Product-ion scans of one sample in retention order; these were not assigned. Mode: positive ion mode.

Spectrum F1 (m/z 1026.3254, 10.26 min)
M/Z	Abundance
239.0803	46.1
299.0504	44.2
355.0625	68.3
359.0193	41.7
429.0835	43.0
467.1015	23.3
507.0908	32.0
541.1187	100.0
542.1199	56.6
543.1184	31.9
615.1401	27.4
1022.2271	29.5
1023.2252	60.9
1024.2238	41.7

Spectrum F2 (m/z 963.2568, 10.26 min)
M/Z	Abundance
149.0231	26.7
167.0351	29.9
221.0689	32.6
225.0271	35.4
239.0798	66.7
281.0392	37.7
299.0503	100.0
300.0509	24.2
355.0611	81.6
356.0618	25.2
359.0199	79.2
360.0203	27.9
415.0300	34.9
429.0829	49.8

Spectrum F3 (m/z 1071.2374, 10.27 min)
M/Z	Abundance
467.0966	22.7
507.0915	39.6
508.0923	17.1
541.1186	100.0
542.1193	47.9
543.1157	28.1
581.1115	13.7
615.1393	29.2
616.1423	17.6
1003.2513	79.0
1004.2506	68.8
1005.2488	66.1
1006.2465	32.1
1007.2478	15.0

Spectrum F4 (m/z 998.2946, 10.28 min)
M/Z	Abundance
223.0479	14.9
281.0388	11.9
284.9981	12.6
299.0508	32.6
341.0094	11.0
355.0616	100.0
356.0622	35.1
357.0599	19.5
359.0210	33.0
371.0931	52.7
372.0941	18.9
429.0833	37.7
430.0843	15.9
445.1147	20.9

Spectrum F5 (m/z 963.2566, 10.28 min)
M/Z	Abundance
149.0231	26.3
167.0352	23.1
221.0682	28.4
225.0275	32.3
239.0803	57.4
281.0390	39.9
299.0503	100.0
300.0502	25.0
355.0615	78.9
356.0616	28.3
359.0201	70.6
415.0299	30.7
429.0828	55.3
430.0829	23.5

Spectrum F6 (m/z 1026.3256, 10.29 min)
M/Z	Abundance
239.0799	36.8
299.0503	50.0
355.0603	49.0
356.0638	23.3
359.0209	34.3
429.0836	27.8
507.0911	25.3
541.1194	100.0
542.1182	42.1
543.1177	33.7
615.1387	29.5
1022.2228	27.2
1023.2246	62.3
1024.2214	39.2

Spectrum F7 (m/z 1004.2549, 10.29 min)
M/Z	Abundance
299.0509	36.8
355.0609	100.0
356.0616	67.2
357.0595	70.4
358.0602	24.0
359.0201	36.2
361.0182	29.2
371.0931	51.2
372.0946	35.1
373.0906	39.7
429.0825	26.0
430.0836	24.4
431.0819	33.0
1004.2511	70.1

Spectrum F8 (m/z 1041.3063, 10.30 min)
M/Z	Abundance
221.0683	12.4
239.0806	15.2
299.0510	36.2
355.0613	100.0
356.0602	37.0
357.0605	14.4
359.0207	45.2
360.0207	12.0
371.0941	34.0
372.0959	13.0
415.0303	11.4
429.0822	49.9
430.0834	17.4
503.1051	15.1

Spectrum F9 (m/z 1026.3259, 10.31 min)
M/Z	Abundance
239.0805	10.1
299.0506	14.6
355.0614	13.7
359.0226	8.0
429.0830	8.6
467.0962	10.5
507.0918	9.5
541.1185	36.7
542.1199	17.4
543.1169	14.4
615.1394	12.0
1022.2269	43.6
1023.2247	100.0
1024.2220	74.3

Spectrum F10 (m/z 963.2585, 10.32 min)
M/Z	Abundance
149.0226	22.9
167.0353	29.6
221.0686	29.7
225.0272	33.4
239.0801	48.3
281.0381	29.3
299.0507	100.0
300.0504	26.0
341.0102	24.8
355.0610	71.5
356.0631	28.0
359.0200	73.4
415.0313	28.7
429.0830	35.6

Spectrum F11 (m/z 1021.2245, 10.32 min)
M/Z	Abundance
149.0238	2.3
221.0695	2.3
225.0265	2.1
239.0809	3.8
240.0795	1.7
299.0523	4.8
355.0612	4.2
359.0214	2.4
429.0820	3.2
541.1194	7.1
542.1196	2.9
615.1390	3.2
1019.2308	6.6
1021.2267	100.0

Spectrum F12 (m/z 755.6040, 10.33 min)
M/Z	Abundance
479.2273	0.9
752.6104	0.8
753.5605	0.8
753.6088	1.0
755.6038	100.0

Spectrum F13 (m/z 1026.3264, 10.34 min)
M/Z	Abundance
299.0518	11.1
355.0646	10.9
356.0627	8.8
359.0182	13.8
429.0832	8.3
467.0976	11.4
507.0898	17.6
541.1176	38.5
542.1200	19.5
543.1196	15.3
617.1368	8.3
1022.2292	44.8
1023.2240	100.0
1024.2214	72.9

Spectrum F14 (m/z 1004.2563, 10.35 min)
M/Z	Abundance
223.0493	30.8
299.0502	46.8
355.0606	100.0
356.0621	71.8
357.0601	98.4
359.0223	45.0
361.0182	38.8
371.0945	44.9
372.0948	35.4
373.0921	45.9
429.0829	34.4
430.0842	36.5
431.0815	43.0
1004.2542	85.5

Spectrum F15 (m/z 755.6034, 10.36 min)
M/Z	Abundance
479.2222	2.2
752.6088	2.1
753.6121	1.5
755.6036	100.0

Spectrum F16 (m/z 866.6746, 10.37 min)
M/Z	Abundance
237.0641	3.1
238.0671	0.9
299.0496	1.7
355.0617	7.7
356.0614	1.6
357.0580	1.7
359.0220	1.2
371.0964	1.6
415.0275	0.9
429.0829	1.3
445.1200	1.0
863.4890	2.2
864.5048	1.6
866.6741	100.0

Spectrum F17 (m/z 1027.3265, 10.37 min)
M/Z	Abundance
239.0799	33.5
299.0520	26.2
355.0611	24.5
361.0198	19.5
429.0837	27.4
467.0978	37.1
507.0951	20.5
541.1175	100.0
542.1179	59.7
543.1172	28.1
615.1364	37.3
1023.2258	48.8
1024.2189	48.4
1025.2214	42.0

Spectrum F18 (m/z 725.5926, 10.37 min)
M/Z	Abundance
366.2913	1.2
367.3006	0.7
495.2691	0.6
520.3693	0.8
589.4827	0.8
608.5031	1.3
668.5809	0.7
685.4371	5.1
686.4340	1.8
687.4362	1.1
722.4910	2.2
723.4999	2.2
723.5819	1.6
725.5922	100.0

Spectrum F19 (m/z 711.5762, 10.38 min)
M/Z	Abundance
352.2766	1.9
436.2169	2.8
495.2645	1.8
551.3219	0.7
552.3289	1.3
607.3906	1.3
608.4003	1.0
641.5173	1.0
663.4463	1.2
708.1667	2.0
708.5932	1.1
709.1691	3.2
709.5646	1.0
711.5764	100.0

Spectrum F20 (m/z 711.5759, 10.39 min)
M/Z	Abundance
284.2578	0.5
352.2757	1.3
408.2275	0.5
436.2192	1.1
495.2629	0.8
551.3198	0.8
552.3270	0.5
607.3920	1.2
663.4588	1.0
708.1696	0.9
708.5756	0.7
709.1730	1.7
709.5576	0.6
711.5768	100.0

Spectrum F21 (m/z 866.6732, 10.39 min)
M/Z	Abundance
237.0648	6.2
299.0513	1.9
355.0621	5.9
356.0660	2.4
357.0565	1.5
359.0235	1.8
360.0166	1.4
371.0930	2.5
429.0797	2.4
431.0770	1.4
639.4987	1.8
863.5027	4.4
864.4972	1.9
866.6735	100.0

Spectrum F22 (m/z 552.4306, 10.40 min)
M/Z	Abundance
105.0428	27.2
119.0602	42.1
121.0765	27.3
133.0772	27.2
145.0801	37.5
147.0938	33.9
157.0791	48.0
177.1435	28.2
183.0968	29.7
205.1418	100.0
336.2371	36.9
459.3586	67.0
472.3672	57.4
550.6278	92.1

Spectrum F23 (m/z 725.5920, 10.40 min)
M/Z	Abundance
142.9162	1.2
366.2871	1.2
465.2549	1.0
588.5275	3.4
589.5380	2.2
608.5118	0.8
656.5508	0.9
685.4335	5.7
686.4399	2.8
722.5029	4.3
722.6021	1.0
723.5249	1.6
723.5825	1.9
725.5911	100.0

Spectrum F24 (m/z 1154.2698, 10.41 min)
M/Z	Abundance
227.0249	2.2
239.0771	2.0
299.0523	2.2
355.0574	4.5
356.0637	1.7
357.0500	2.9
431.0804	2.6
616.1476	2.2
892.0064	1.8
1150.7360	1.7
1152.2792	3.8
1154.2698	100.0

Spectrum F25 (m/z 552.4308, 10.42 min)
M/Z	Abundance
119.0604	34.9
121.0772	24.9
145.0790	26.4
157.0797	29.0
171.0972	26.5
191.1241	21.6
197.1159	24.8
205.1409	100.0
336.2353	51.1
459.3586	58.9
460.3621	22.2
472.3650	79.5
473.3683	23.9
550.6282	44.7

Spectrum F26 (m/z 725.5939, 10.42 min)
M/Z	Abundance
133.0771	0.8
299.0450	0.8
355.0627	0.9
366.2945	1.0
429.0809	0.9
588.5342	4.6
589.5302	2.3
643.4985	1.5
685.4340	5.7
686.4362	1.3
722.5128	1.9
722.5634	1.0
723.5872	1.5
725.5938	100.0

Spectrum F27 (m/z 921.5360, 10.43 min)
M/Z	Abundance
299.0510	8.9
355.0609	23.6
356.0599	8.2
583.2114	8.3
625.2212	100.0
626.2255	38.9
627.2206	30.8
628.2235	10.4
642.2209	9.1
643.2318	59.4
644.2321	27.7
645.2315	23.3
919.6870	13.8
921.5352	22.0

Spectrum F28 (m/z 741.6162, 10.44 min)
M/Z	Abundance
116.0449	7.1
265.2394	2.3
282.2693	1.2
336.3168	1.4
378.2939	1.4
380.3089	44.1
381.3112	11.7
382.3143	1.9
398.3196	1.9
439.3855	8.0
440.3879	3.0
738.5960	4.6
739.5981	3.2
741.6165	100.0

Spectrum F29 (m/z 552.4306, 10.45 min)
M/Z	Abundance
119.0602	26.6
145.0784	19.9
147.0947	16.9
157.0807	26.5
171.0968	17.1
191.1249	21.1
197.1152	20.3
205.1419	100.0
336.2344	40.7
349.2426	18.2
459.3578	36.0
472.3661	61.1
473.3684	26.2
550.6268	29.2

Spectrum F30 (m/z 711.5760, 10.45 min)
M/Z	Abundance
352.2738	1.8
411.3489	1.0
495.2617	0.9
551.3300	1.3
641.5122	1.3
642.5155	0.9
644.4233	0.9
663.4554	0.8
664.4587	0.9
708.1639	1.4
708.5804	2.9
709.1638	2.3
709.5655	2.0
711.5768	100.0

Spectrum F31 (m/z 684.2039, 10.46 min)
M/Z	Abundance
221.0681	25.4
225.0270	35.1
239.0803	47.3
284.9982	20.5
299.0507	29.0
341.0085	40.3
355.0616	60.5
356.0622	22.5
359.0198	100.0
360.0204	35.5
429.0831	64.6
430.0838	26.2
681.5653	68.8
682.5676	35.0

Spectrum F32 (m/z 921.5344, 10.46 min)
M/Z	Abundance
355.0592	6.1
593.1954	5.9
625.2223	100.0
626.2256	45.3
627.2203	40.4
628.2233	11.0
642.2237	8.3
643.2322	43.3
644.2347	19.0
645.2314	14.1
903.5245	10.2
904.5297	7.1
905.5270	5.8
921.5340	12.5

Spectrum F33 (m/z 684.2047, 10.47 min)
M/Z	Abundance
149.0234	21.8
221.0685	25.0
225.0275	33.5
239.0801	43.3
284.9986	22.1
299.0508	24.1
341.0087	39.8
355.0612	57.4
359.0204	100.0
360.0204	34.5
429.0824	62.0
430.0843	25.4
681.5665	51.0
682.5698	24.9

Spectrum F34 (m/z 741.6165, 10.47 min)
M/Z	Abundance
116.0456	5.8
265.2399	1.8
334.3011	1.1
336.3171	1.0
380.3091	39.3
381.3125	11.1
382.3142	1.5
398.3226	1.6
439.3845	8.1
440.3883	1.5
676.5930	0.9
738.5968	7.8
739.5956	3.6
741.6170	100.0

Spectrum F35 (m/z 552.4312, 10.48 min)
M/Z	Abundance
119.0616	25.4
133.0767	18.4
135.0576	19.3
145.0802	22.0
157.0806	21.5
177.1075	19.2
191.1249	18.3
197.1132	20.4
205.1410	100.0
336.2348	44.3
459.3566	41.9
472.3665	58.6
473.3701	23.5
550.6276	90.8

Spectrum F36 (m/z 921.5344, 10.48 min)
M/Z	Abundance
593.1927	6.7
625.2211	100.0
626.2239	39.0
627.2201	33.3
628.2197	10.2
642.2242	7.4
643.2316	42.9
644.2331	15.6
645.2311	15.3
903.5219	9.5
905.5233	6.3
917.5736	7.5
919.5683	7.2
921.5367	11.6

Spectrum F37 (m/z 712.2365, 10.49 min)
M/Z	Abundance
116.0447	18.6
352.2773	96.1
355.0644	18.0
380.3089	23.8
436.2239	22.9
641.5081	19.8
644.4319	21.0
645.4444	18.3
708.5811	64.7
709.1678	73.5
709.4585	15.7
709.5618	100.0
710.1679	48.0
710.5694	71.8

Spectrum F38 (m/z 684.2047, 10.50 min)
M/Z	Abundance
149.0231	20.7
221.0682	23.4
225.0268	35.3
239.0803	43.5
299.0504	26.3
341.0084	36.2
355.0616	60.1
359.0202	100.0
360.0208	29.2
361.0189	19.5
429.0828	60.4
430.0843	24.1
681.5662	38.9
682.5696	20.4

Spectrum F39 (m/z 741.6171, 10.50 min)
M/Z	Abundance
116.0457	6.0
265.2404	1.6
336.3173	1.1
378.2951	1.1
380.3094	36.7
381.3116	9.9
382.3181	1.2
398.3165	1.4
439.3856	8.1
440.3870	2.1
461.3322	0.8
738.5979	2.5
739.6033	2.0
741.6163	100.0

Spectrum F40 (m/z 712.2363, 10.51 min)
M/Z	Abundance
116.0442	13.1
352.2768	100.0
355.0571	18.2
359.0203	13.7
411.3519	23.3
430.0853	14.9
608.3960	13.4
641.5081	16.2
644.4258	14.0
708.5776	46.9
709.1674	59.2
709.5927	53.3
710.1638	36.6
710.5739	33.7

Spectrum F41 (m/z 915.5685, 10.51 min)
M/Z	Abundance
521.2181	5.3
539.2278	6.3
571.2527	5.4
579.2613	4.8
591.2596	5.9
609.2349	18.5
610.2402	5.3
625.2206	8.4
637.2672	27.6
638.2702	12.9
639.2845	11.7
641.2623	11.9
885.5592	6.0
915.5696	100.0

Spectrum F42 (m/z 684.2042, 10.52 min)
M/Z	Abundance
149.0230	20.1
221.0686	25.0
225.0272	33.9
239.0804	43.9
284.9983	20.3
299.0506	27.1
341.0089	38.4
355.0615	60.0
356.0626	20.6
359.0203	100.0
360.0209	33.7
429.0834	62.6
430.0844	28.4
681.5652	33.3

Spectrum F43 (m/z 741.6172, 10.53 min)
M/Z	Abundance
116.0456	5.6
265.2397	2.0
334.3028	0.9
378.2959	0.8
380.3090	39.5
381.3125	10.8
382.3142	1.6
398.3199	1.3
439.3858	7.9
440.3880	2.8
738.5994	0.8
739.6008	1.8
741.6166	100.0

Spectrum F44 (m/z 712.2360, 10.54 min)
M/Z	Abundance
116.0445	19.2
352.2754	100.0
353.2761	14.0
411.3474	21.9
495.2638	11.9
641.5087	15.6
644.4245	14.2
646.4619	13.1
708.5832	57.6
709.1697	68.6
709.5893	55.5
710.1610	27.3
710.5849	59.2
712.2312	10.6

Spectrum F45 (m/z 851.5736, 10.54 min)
M/Z	Abundance
346.1823	71.0
347.1857	17.7
390.1740	60.6
527.2600	17.7
528.2708	30.1
529.2783	58.8
530.2806	22.4
555.2579	30.8
572.2617	35.4
573.2691	100.0
574.2716	34.4
807.5844	48.7
808.5845	32.3
851.5695	38.3

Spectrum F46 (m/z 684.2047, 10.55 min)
M/Z	Abundance
149.0231	20.8
167.0354	21.1
221.0686	24.1
225.0278	35.0
239.0801	41.9
284.9983	22.4
299.0503	24.6
341.0092	37.1
355.0613	59.9
359.0201	100.0
360.0206	29.8
429.0834	56.7
430.0844	23.5
681.5651	26.8

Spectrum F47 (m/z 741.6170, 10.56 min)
M/Z	Abundance
116.0453	5.9
265.2404	2.7
336.3173	1.1
378.2937	1.3
380.3092	38.3
381.3127	9.7
382.3183	1.4
398.3206	1.5
439.3847	8.4
440.3884	2.0
676.5870	3.1
738.5977	1.0
739.6093	2.4
741.6172	100.0

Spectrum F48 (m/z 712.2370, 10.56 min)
M/Z	Abundance
352.2767	100.0
353.2799	21.2
411.3516	33.8
495.2585	13.0
496.2720	15.1
551.3295	15.3
644.4329	38.1
645.4487	19.4
708.5811	66.1
709.1717	90.8
709.4485	12.6
709.5882	57.9
710.1683	53.8
710.5828	25.5

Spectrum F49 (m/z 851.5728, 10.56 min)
M/Z	Abundance
346.1819	83.4
390.1750	68.3
513.2484	33.5
527.2638	28.7
528.2680	30.3
529.2783	72.2
530.2808	28.0
555.2583	32.9
572.2637	41.7
573.2700	100.0
574.2720	41.6
807.5822	49.9
808.5845	32.3
851.5727	41.6

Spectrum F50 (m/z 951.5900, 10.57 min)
M/Z	Abundance
539.2239	4.0
553.2111	5.2
568.2314	6.9
581.2437	6.6
597.2686	3.8
609.2379	5.7
623.2500	6.1
625.2340	3.7
641.2606	100.0
642.2651	40.4
643.2672	10.6
673.2869	10.3
675.2374	3.6
951.5886	5.1

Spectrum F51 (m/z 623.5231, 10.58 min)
M/Z	Abundance
289.9311	1.0
331.9422	1.4
351.9537	1.0
393.9617	2.2
413.9731	1.7
415.9619	0.7
455.9864	1.9
475.9850	2.2
477.9895	4.3
540.0069	8.0
558.0160	3.6
620.5129	1.1
621.4173	0.8
623.5231	100.0

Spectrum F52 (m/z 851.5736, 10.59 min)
M/Z	Abundance
346.1835	63.9
390.1751	59.5
513.2457	20.4
527.2614	18.8
528.2695	21.6
529.2809	67.3
530.2831	20.9
555.2609	28.7
572.2619	32.1
573.2711	100.0
574.2747	32.3
807.5814	42.1
808.5844	24.1
851.5757	26.8

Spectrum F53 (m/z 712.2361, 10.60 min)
M/Z	Abundance
352.2759	100.0
380.3121	13.6
411.3505	18.1
412.3529	10.9
496.2591	11.0
644.4316	24.6
708.5797	57.0
709.1161	12.2
709.1716	52.6
709.5757	45.2
709.6351	18.9
709.9083	11.3
710.1636	25.9
710.5811	38.6

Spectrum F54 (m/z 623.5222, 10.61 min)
M/Z	Abundance
289.9360	0.7
331.9426	0.5
351.9521	0.6
393.9652	0.7
413.9708	1.0
415.9724	0.5
455.9816	0.9
475.9888	1.3
477.9844	2.0
540.0044	4.5
558.0126	1.7
620.5149	0.6
623.5224	100.0

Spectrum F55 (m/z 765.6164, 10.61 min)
M/Z	Abundance
93.0412	1.0
101.0435	2.6
116.0461	4.6
287.2223	1.2
402.2941	41.3
403.2970	10.9
404.3013	2.6
461.3695	9.7
462.3761	2.6
704.5244	39.1
705.5272	21.2
706.5336	3.7
763.5988	3.2
765.6169	100.0

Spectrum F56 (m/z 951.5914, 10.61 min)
M/Z	Abundance
539.2260	4.0
553.2079	4.7
568.2327	11.5
569.2393	4.4
597.2669	5.5
609.2388	6.0
623.2521	4.9
625.2312	3.3
641.2609	100.0
642.2646	43.3
643.2634	8.9
673.2839	8.1
919.5634	3.7
951.5893	6.9

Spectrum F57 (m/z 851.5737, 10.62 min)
M/Z	Abundance
346.1826	63.8
347.1854	23.6
390.1747	54.6
513.2445	23.0
529.2774	62.9
530.2828	18.7
555.2612	32.7
572.2594	38.5
573.2691	100.0
574.2726	29.4
807.5794	40.5
808.5894	33.5
849.6099	23.5
851.5703	47.9

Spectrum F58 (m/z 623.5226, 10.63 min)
M/Z	Abundance
393.9637	0.8
413.9726	0.8
455.9822	0.5
475.9915	0.8
477.9848	0.9
540.0038	3.1
558.0139	1.2
623.5221	100.0

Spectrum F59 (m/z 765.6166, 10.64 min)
M/Z	Abundance
116.0445	4.4
133.0771	1.1
358.3035	1.1
402.2938	39.7
403.2982	10.7
404.3010	1.6
461.3695	8.0
462.3736	3.2
704.5256	44.1
705.5302	21.4
706.5320	5.7
762.5993	1.7
763.5900	2.2
765.6168	100.0

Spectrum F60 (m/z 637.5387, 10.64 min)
M/Z	Abundance
395.1746	0.6
634.1617	1.5
635.1573	1.6
635.4210	0.7
635.5544	2.0
637.5386	100.0

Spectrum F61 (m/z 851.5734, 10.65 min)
M/Z	Abundance
346.1831	53.6
347.1863	21.9
390.1741	57.9
528.2683	18.7
529.2769	51.5
530.2862	24.5
535.2332	20.6
572.2606	27.5
573.2667	100.0
574.2721	31.7
807.5805	51.7
808.5867	26.3
849.6044	21.0
851.5695	47.1

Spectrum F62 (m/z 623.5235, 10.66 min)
M/Z	Abundance
115.0607	0.7
351.9474	0.5
393.9649	0.8
413.9724	0.6
415.9670	0.8
455.9780	0.8
457.9837	0.7
475.9926	1.1
477.9845	2.5
540.0051	5.5
558.0128	1.9
620.5276	0.6
623.5225	100.0

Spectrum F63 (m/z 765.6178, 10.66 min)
M/Z	Abundance
116.0460	3.1
369.2215	1.2
402.2943	41.2
403.2976	10.9
404.3075	1.2
420.3078	1.2
461.3692	8.1
462.3754	3.1
704.5240	49.0
705.5269	20.8
706.5342	4.0
707.5322	1.1
763.5925	3.7
765.6169	100.0

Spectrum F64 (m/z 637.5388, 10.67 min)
M/Z	Abundance
369.3127	0.8
634.1459	1.9
634.4352	0.6
634.5016	0.8
634.5605	1.9
635.1466	3.4
635.3297	0.6
635.4283	1.0
635.5452	1.7
637.5391	100.0

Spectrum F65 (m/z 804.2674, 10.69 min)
M/Z	Abundance
237.0643	100.0
238.0658	21.3
239.0633	10.6
311.0883	7.0
312.0889	2.2

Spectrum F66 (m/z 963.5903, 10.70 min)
M/Z	Abundance
593.2384	29.0
603.2244	21.5
621.2360	74.7
622.2371	34.9
635.2518	75.4
636.2552	36.9
652.2540	31.1
653.2611	100.0
654.2648	38.5
913.5545	39.6
914.5541	30.4
931.5636	53.1
932.5644	35.1
963.5908	18.7

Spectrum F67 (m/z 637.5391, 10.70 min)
M/Z	Abundance
282.2660	1.4
283.2519	1.0
634.1492	3.7
634.4126	1.3
634.4764	1.4
634.5590	1.5
635.1530	4.6
635.3924	2.2
635.5013	1.5
635.5502	5.4
637.5389	100.0

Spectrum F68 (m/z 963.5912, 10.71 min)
M/Z	Abundance
593.2386	34.3
594.2429	16.5
603.2224	22.7
621.2337	69.0
622.2386	28.7
635.2520	82.0
636.2545	38.5
652.2540	32.3
653.2599	100.0
654.2659	39.5
913.5545	34.4
914.5588	28.0
931.5637	55.3
932.5656	45.3

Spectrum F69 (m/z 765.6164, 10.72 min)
M/Z	Abundance
95.0569	1.1
116.0453	4.1
161.1135	1.7
358.3031	1.2
402.2935	39.5
403.2991	9.8
404.3019	1.6
461.3656	7.6
462.3723	3.2
704.5234	39.1
705.5296	14.8
706.5406	2.7
763.5938	3.0
765.6160	100.0

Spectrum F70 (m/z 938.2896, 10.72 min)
M/Z	Abundance
237.0644	58.8
238.0653	12.4
284.9979	13.4
299.0504	34.6
355.0617	100.0
356.0627	30.9
357.0596	19.9
359.0206	33.0
360.0202	11.8
371.0942	37.5
372.0940	14.6
429.0832	36.7
430.0837	15.7
445.1135	13.6

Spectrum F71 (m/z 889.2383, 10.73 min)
M/Z	Abundance
149.0232	18.1
221.0683	24.1
225.0275	33.1
239.0809	60.0
281.0399	17.8
299.0509	48.8
341.0074	29.1
355.0609	100.0
356.0623	30.6
359.0204	75.4
360.0194	22.6
429.0836	64.7
430.0842	31.4
593.2404	17.6

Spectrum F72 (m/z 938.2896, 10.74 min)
M/Z	Abundance
223.0479	13.4
237.0645	61.2
238.0661	13.2
284.9987	13.5
299.0510	31.2
355.0617	100.0
356.0620	33.6
357.0598	18.6
359.0204	34.5
371.0937	42.1
372.0946	14.7
429.0832	41.5
430.0845	14.3
445.1149	14.2

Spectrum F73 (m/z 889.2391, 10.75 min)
M/Z	Abundance
167.0347	20.8
221.0681	25.8
225.0267	23.6
239.0798	51.6
281.0385	16.6
284.9987	16.8
299.0503	50.1
341.0092	23.4
355.0616	100.0
356.0619	32.3
359.0202	72.2
360.0206	22.3
429.0827	57.7
430.0835	26.6

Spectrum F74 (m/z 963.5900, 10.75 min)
M/Z	Abundance
163.0402	18.7
181.0528	32.8
237.0648	100.0
238.0654	30.6
239.0782	31.5
299.0511	28.6
311.0880	25.3
355.0623	22.6
621.2332	22.4
635.2508	28.8
636.2525	21.2
653.2582	45.8
654.2626	18.6
931.5654	27.7

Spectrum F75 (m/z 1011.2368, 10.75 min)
M/Z	Abundance
373.0642	13.8
447.0860	58.7
448.0882	18.9
467.0982	10.0
521.1057	18.3
541.1176	45.7
542.1194	22.0
543.1171	15.8
615.1404	13.0
943.2477	100.0
944.2458	84.9
945.2460	76.5
946.2471	39.6
947.2440	18.6

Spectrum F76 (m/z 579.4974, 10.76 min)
M/Z	Abundance
111.0190	0.7
149.0207	0.8
222.2063	1.6
292.2890	0.7
577.4027	1.3
577.4740	0.7
577.5258	1.6
579.4957	100.0

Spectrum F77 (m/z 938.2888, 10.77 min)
M/Z	Abundance
223.0473	12.5
237.0644	59.2
284.9978	12.7
299.0507	31.1
341.0084	12.2
355.0615	100.0
356.0621	34.3
357.0596	17.9
359.0202	32.0
371.0932	35.6
372.0941	12.7
429.0835	37.7
430.0837	13.5
445.1148	13.3

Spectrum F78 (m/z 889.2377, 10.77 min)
M/Z	Abundance
149.0229	22.4
167.0356	21.5
221.0685	27.3
225.0277	26.3
239.0801	57.4
281.0388	21.1
299.0506	54.2
341.0090	27.9
355.0616	100.0
356.0624	35.4
359.0203	79.9
360.0200	24.5
429.0824	60.7
430.0833	22.6

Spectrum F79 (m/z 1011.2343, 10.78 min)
M/Z	Abundance
373.0672	11.4
447.0854	58.5
448.0868	22.4
467.0988	9.9
521.1072	13.8
541.1182	47.9
542.1198	19.0
543.1172	12.7
615.1370	12.5
943.2452	100.0
944.2469	87.1
945.2443	75.9
946.2444	37.2
947.2448	14.6

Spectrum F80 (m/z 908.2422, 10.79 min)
M/Z	Abundance
223.0479	27.1
281.0395	10.6
284.9995	13.5
299.0503	35.4
300.0515	12.6
355.0618	100.0
356.0624	35.8
357.0594	20.8
359.0199	25.4
371.0934	41.7
372.0953	15.8
429.0821	25.7
430.0832	16.3
445.1136	15.8

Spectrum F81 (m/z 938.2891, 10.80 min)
M/Z	Abundance
223.0482	12.0
237.0646	57.8
238.0658	13.4
284.9975	14.0
299.0511	28.6
355.0615	100.0
356.0625	32.6
357.0599	19.5
359.0202	33.1
371.0934	38.5
372.0949	13.4
429.0828	36.2
430.0840	15.1
445.1151	13.2

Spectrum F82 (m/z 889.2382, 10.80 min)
M/Z	Abundance
149.0230	19.8
221.0689	26.7
225.0272	29.1
239.0804	54.1
281.0390	20.1
299.0504	52.7
341.0089	27.1
355.0612	100.0
356.0622	34.4
357.0596	19.5
359.0199	81.7
360.0208	23.9
429.0830	63.9
430.0841	25.3

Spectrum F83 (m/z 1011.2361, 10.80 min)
M/Z	Abundance
373.0631	14.7
447.0859	47.6
448.0868	16.7
467.0996	13.1
521.1061	17.6
541.1188	44.7
542.1186	26.3
543.1165	14.3
615.1385	15.1
943.2464	100.0
944.2470	99.8
945.2464	72.9
946.2453	40.8
947.2411	18.0

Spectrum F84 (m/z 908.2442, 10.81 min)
M/Z	Abundance
223.0477	15.3
284.9973	15.6
297.0708	10.6
299.0512	37.4
300.0506	12.6
341.0087	11.5
355.0616	100.0
356.0605	29.4
357.0593	19.2
359.0185	33.4
371.0935	36.1
372.0949	14.4
429.0818	30.5
430.0827	12.4

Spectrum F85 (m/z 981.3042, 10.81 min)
M/Z	Abundance
237.0638	22.4
239.0784	17.3
299.0515	28.6
300.0506	11.8
355.0619	100.0
356.0614	34.5
357.0598	18.2
359.0198	37.6
360.0205	12.7
371.0942	25.6
372.0953	11.4
429.0844	61.6
430.0843	20.4
431.0801	14.7

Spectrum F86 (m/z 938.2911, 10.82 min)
M/Z	Abundance
237.0649	57.8
238.0659	12.1
284.9980	13.3
299.0510	32.0
355.0617	100.0
356.0627	32.5
357.0595	18.4
359.0209	34.1
360.0205	11.9
371.0938	35.0
372.0943	12.7
429.0834	34.5
430.0842	14.6
445.1155	13.7

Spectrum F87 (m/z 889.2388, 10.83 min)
M/Z	Abundance
149.0229	20.2
167.0353	22.2
221.0687	27.9
225.0276	30.8
239.0805	53.6
284.9986	19.7
299.0511	56.1
341.0089	26.0
355.0620	100.0
356.0622	33.7
359.0209	82.0
360.0213	21.3
429.0835	64.8
430.0840	21.0

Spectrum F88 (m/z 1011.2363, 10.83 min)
M/Z	Abundance
373.0638	17.9
447.0882	59.5
448.0882	16.5
449.0881	11.9
467.0979	13.7
521.1063	16.8
541.1204	42.9
542.1218	23.4
543.1188	15.4
943.2468	100.0
944.2468	95.8
945.2477	85.8
946.2451	45.1
947.2472	14.9

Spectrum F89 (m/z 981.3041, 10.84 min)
M/Z	Abundance
237.0638	25.9
239.0796	13.1
284.9975	16.1
299.0514	28.6
355.0629	100.0
356.0618	25.6
357.0616	17.8
359.0229	39.4
371.0938	36.9
372.0933	13.9
429.0839	55.6
430.0834	27.9
431.0819	14.4
445.1148	14.7

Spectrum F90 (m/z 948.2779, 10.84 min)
M/Z	Abundance
221.0686	21.5
225.0277	28.5
239.0809	56.9
281.0382	25.4
299.0532	36.0
355.0611	100.0
356.0614	40.8
357.0594	25.5
359.0210	43.6
360.0201	25.5
429.0830	53.6
430.0856	19.6
431.0858	24.3
945.2432	18.7

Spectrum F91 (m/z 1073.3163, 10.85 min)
M/Z	Abundance
223.0483	15.2
284.9982	10.3
299.0516	30.2
355.0623	100.0
356.0627	33.3
357.0612	19.0
359.0198	28.2
360.0216	10.5
371.0936	44.6
372.0952	16.0
373.0903	10.6
429.0831	32.7
430.0842	12.6
445.1149	17.8

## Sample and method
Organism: Rivulariaceae (cyanobacteria)
Acquired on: maXis
Study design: Extracts and solid-phase extraction (SPE) fractions of cyanobacteria (Rivulariaceae) were analysed by LC-MS/MS for molecular networking. The runs include crude extracts, SPE fractions, methanol blanks and QC samples; no treatment comparison is designed.
Sample: method: C18 reversed phase LC-MS/MS, maXis Q-TOF, ESI; extract: crude extract
Study: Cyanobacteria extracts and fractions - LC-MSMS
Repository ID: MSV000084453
